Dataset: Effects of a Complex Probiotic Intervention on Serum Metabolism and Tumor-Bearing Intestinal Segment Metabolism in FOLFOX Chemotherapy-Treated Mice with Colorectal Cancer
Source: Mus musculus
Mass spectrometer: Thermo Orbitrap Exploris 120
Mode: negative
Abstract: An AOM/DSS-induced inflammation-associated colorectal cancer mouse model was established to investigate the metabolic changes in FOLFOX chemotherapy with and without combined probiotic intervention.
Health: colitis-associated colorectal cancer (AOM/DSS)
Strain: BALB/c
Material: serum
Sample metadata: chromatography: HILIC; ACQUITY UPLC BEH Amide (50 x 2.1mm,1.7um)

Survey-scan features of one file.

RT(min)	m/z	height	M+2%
0.25	297.152	1.4e7	-
0.25	291.958	1.3e7	-
0.25	247.027	8.7e6	-
0.25	301.037	2.6e6	-
0.26	212.001	3.9e9	5
0.26	574.449	2.7e7	-
0.26	588.464	2.3e7	-
0.26	112.985	1.8e7	-
0.26	79.957	1.6e7	-
0.26	446.992	1.5e7	-
0.26	79.955	9.8e6	-
0.26	462.966	8.5e6	-
0.26	239.058	8.4e6	-
0.26	132.045	8.1e6	-
0.26	165.040	7.6e6	-
0.26	126.904	5.5e6	-
0.26	218.996	5.4e6	-
0.26	297.046	2.3e6	-
0.26	294.004	2.0e6	-
0.27	677.533	3.1e7	-
0.27	675.517	2.2e7	-
0.27	413.198	2.2e7	-
0.27	653.299	1.8e7	-
0.27	651.518	1.8e7	-
0.27	425.162	1.8e7	-
0.27	217.017	1.6e7	-
0.27	616.459	1.6e7	-
0.27	679.548	1.6e7	-
0.27	653.533	1.2e7	-
0.27	699.518	1.0e7	-
0.27	223.027	1.0e7	-
0.27	470.068	8.2e6	-
0.27	723.517	7.3e6	-
0.27	725.532	6.6e6	-
0.27	498.099	6.6e6	-
0.27	701.532	6.5e6	-
0.27	627.518	6.3e6	-
0.27	313.077	5.1e6	-
0.27	655.547	4.5e6	-
0.27	227.996	3.6e6	-
0.27	257.138	3.4e6	-
0.27	602.479	2.9e6	-
0.27	206.996	2.3e6	-
0.28	181.991	6.6e7	-
0.28	158.060	3.2e7	-
0.28	233.011	5.9e6	-
0.30	195.138	4.2e7	-
0.31	281.247	2.4e9	2
0.31	327.232	9.9e8	-
0.31	303.232	6.6e8	-
0.31	283.263	4.3e8	2
0.31	559.471	9.4e7	-
0.31	309.279	9.3e7	-
0.31	305.247	8.1e7	-
0.31	535.471	6.3e7	-
0.31	307.263	4.0e7	-
0.31	301.216	3.8e7	-
0.31	311.294	3.3e7	-
0.31	269.247	2.9e7	-
0.31	293.175	2.7e7	-
0.31	339.325	1.7e7	-
0.31	367.357	1.6e7	-
0.31	297.243	1.3e7	-
0.31	585.486	1.2e7	-
0.31	337.309	1.1e7	-
0.31	631.471	1.1e7	-
0.31	335.221	1.1e7	-
0.31	297.279	1.0e7	-
0.31	295.262	6.2e6	-
0.31	93.034	3.2e6	-
0.32	279.232	3.1e9	3
0.32	816.572	3.9e7	-
0.32	227.201	2.7e7	-
0.32	237.148	5.9e6	-
0.32	750.540	5.4e6	-
0.32	776.556	3.8e6	-
0.33	844.603	1.9e7	-
0.33	1036.791	6.6e6	-
0.34	129.055	1.8e7	-
0.34	819.548	7.6e6	-
0.34	1066.835	5.1e6	-
0.34	1064.821	4.8e6	-
0.34	361.235	3.2e6	-
0.34	363.250	2.3e6	-
0.34	337.234	1.9e6	-
0.34	146.965	1.8e6	-
0.35	249.006	5.8e6	-
0.35	429.284	4.1e6	-
0.35	1088.820	2.6e6	-
0.35	1090.835	1.9e6	-
0.35	1086.801	1.8e6	-
0.36	254.981	3.4e7	-
0.36	375.219	1.1e7	-
0.36	377.235	1.0e7	-
0.36	204.980	5.3e6	-
0.36	427.268	5.0e6	-
0.36	627.460	2.7e6	-
0.36	379.251	2.6e6	-
0.36	1084.791	2.5e6	-
0.36	599.442	2.1e6	-
0.37	429.194	9.8e6	-
0.37	587.501	5.8e6	-
0.37	581.454	5.1e6	-
0.37	673.445	4.4e6	-
0.37	589.518	4.0e6	-
0.37	625.444	3.7e6	-
0.37	1112.822	1.9e6	-
0.38	327.232	5.3e8	-
0.38	561.487	8.4e7	-
0.38	559.471	7.8e7	-
0.38	564.506	2.2e7	-
0.38	655.470	1.9e7	-
0.38	344.152	1.9e7	-
0.38	607.470	1.6e7	-
0.38	583.470	1.3e7	-
0.38	631.470	1.2e7	20
0.38	585.485	9.0e6	-
0.38	609.486	8.6e6	-
0.38	611.501	3.6e6	-
0.38	629.452	3.2e6	-
0.38	415.214	2.0e6	-
0.39	255.232	1.6e9	2
0.39	277.216	2.0e8	-
0.39	253.216	1.3e8	8
0.39	535.471	6.1e7	-
0.39	511.471	2.6e7	-
0.39	427.178	2.5e7	-
0.39	557.455	1.5e7	-
0.39	263.022	1.3e7	-
0.39	533.455	8.9e6	-
0.39	539.503	8.5e6	-
0.39	330.137	7.5e6	-
0.39	167.061	4.6e6	-
0.39	275.201	3.7e6	-
0.39	265.217	2.9e6	-
0.39	182.045	2.8e6	-
0.39	279.354	1.9e6	-
0.41	227.201	1.2e8	-
0.41	317.211	9.4e7	-
0.41	241.216	2.2e7	-
0.41	171.056	1.7e7	-
0.41	341.211	1.3e7	-
0.41	225.185	1.1e7	-
0.41	251.201	9.2e6	-
0.41	403.268	7.4e6	-
0.41	351.219	7.2e6	-
0.41	762.502	3.1e6	-
0.41	239.200	2.6e6	-
0.41	148.040	2.2e6	-
0.42	319.227	1.1e9	-
0.42	343.226	1.4e8	-
0.42	271.227	2.9e7	-
0.42	345.242	2.9e7	-
0.42	321.242	1.3e7	-
0.42	199.169	1.3e7	-
0.42	197.154	3.5e6	-
0.42	751.538	1.8e6	-
0.43	295.227	8.9e7	-
0.43	297.242	7.8e7	-
0.43	157.123	7.2e7	-
0.43	299.258	1.3e7	-
0.43	293.211	1.3e7	-
0.43	773.530	4.9e6	-
0.43	169.123	4.2e6	-
0.43	859.530	3.6e6	-
0.43	195.138	3.4e6	-
0.43	309.206	3.1e6	-
0.43	775.545	3.1e6	-
0.43	401.229	2.4e6	-
0.43	222.991	2.2e6	-
0.44	129.055	3.3e8	1
0.44	293.175	5.0e7	-
0.44	335.221	3.3e7	-
0.44	279.195	2.2e7	-
0.44	269.211	6.0e6	-
0.44	333.206	5.4e6	-
0.45	431.209	1.9e7	-
0.45	158.201	9.5e6	-
0.45	185.117	8.5e6	-
0.45	143.107	7.2e6	-
0.45	267.195	5.2e6	-
0.45	187.133	4.7e6	-
0.45	239.164	4.6e6	-
0.45	241.180	3.2e6	-
0.45	337.237	3.1e6	-
0.46	447.133	5.6e6	-
0.46	229.057	4.4e6	-
0.46	311.221	3.6e6	-
0.46	94.980	3.0e6	-
0.46	780.479	2.9e6	-
0.46	778.481	2.8e6	-
0.46	196.028	2.7e6	-
0.46	331.190	2.4e6	-
0.46	183.102	1.9e6	-
0.47	251.128	4.8e6	-
0.48	80.916	1.3e8	-
0.48	78.919	1.2e8	-
0.48	202.050	4.0e7	-
0.48	313.237	9.4e6	-
0.48	182.824	2.8e6	-
